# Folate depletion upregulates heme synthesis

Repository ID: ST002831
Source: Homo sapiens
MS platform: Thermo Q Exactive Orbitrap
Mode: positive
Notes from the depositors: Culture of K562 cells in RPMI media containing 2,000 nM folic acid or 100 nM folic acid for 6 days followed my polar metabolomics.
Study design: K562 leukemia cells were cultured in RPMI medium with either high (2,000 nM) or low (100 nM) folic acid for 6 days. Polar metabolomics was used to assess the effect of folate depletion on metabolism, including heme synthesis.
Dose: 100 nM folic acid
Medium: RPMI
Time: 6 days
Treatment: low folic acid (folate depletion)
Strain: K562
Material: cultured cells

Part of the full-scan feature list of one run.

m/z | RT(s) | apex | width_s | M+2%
146.981 | 11 | 1.5e5 | 92 | -
75.100 | 16 | 4.7e5 | 9 | -
130.159 | 18 | 1.2e6 | 14 | -
146.165 | 19 | 4.0e5 | 17 | -
130.159 | 25 | 1.2e6 | 8 | -
167.155 | 27 | 1.9e5 | 63 | -
139.123 | 31 | 7.7e5 | 9 | -
146.165 | 36 | 4.0e5 | 21 | -
119.086 | 45 | 1.0e5 | 23 | -
113.107 | 51 | 2.9e5 | 65 | -
139.123 | 77 | 7.5e5 | 37 | -
146.165 | 77 | 5.6e5 | 47 | -
193.170 | 77 | 1.1e5 | 49 | -
128.954 | 88 | 5.6e5 | 84 | -
577.519 | 95 | 1.4e6 | 6 | -
339.289 | 95 | 8.2e5 | 6 | -
840.570 | 95 | 4.8e5 | 9 | -
748.525 | 97 | 1.3e6 | 15 | -
904.591 | 97 | 1.2e6 | 9 | -
885.368 | 97 | 1.1e6 | 9 | -
625.519 | 97 | 9.8e5 | 9 | -
902.394 | 97 | 9.1e5 | 9 | -
722.510 | 97 | 8.0e5 | 15 | -
788.545 | 97 | 8.0e5 | 9 | -
774.542 | 97 | 6.6e5 | 13 | -
776.555 | 97 | 6.2e5 | 9 | -
869.373 | 97 | 5.9e5 | 11 | -
369.352 | 97 | 3.7e5 | 17 | -
856.584 | 99 | 1.5e6 | 13 | -
860.615 | 99 | 1.5e6 | 11 | -
87.511 | 99 | 1.5e6 | 15 | -
716.523 | 99 | 1.5e6 | 17 | -
798.599 | 99 | 1.3e6 | 17 | -
742.574 | 99 | 1.2e6 | 15 | -
89.842 | 99 | 1.2e6 | 13 | -
818.605 | 99 | 1.2e6 | 13 | -
854.568 | 99 | 1.2e6 | 13 | -
86.952 | 99 | 1.1e6 | 15 | -
770.567 | 99 | 1.0e6 | 19 | -
820.620 | 99 | 9.9e5 | 11 | -
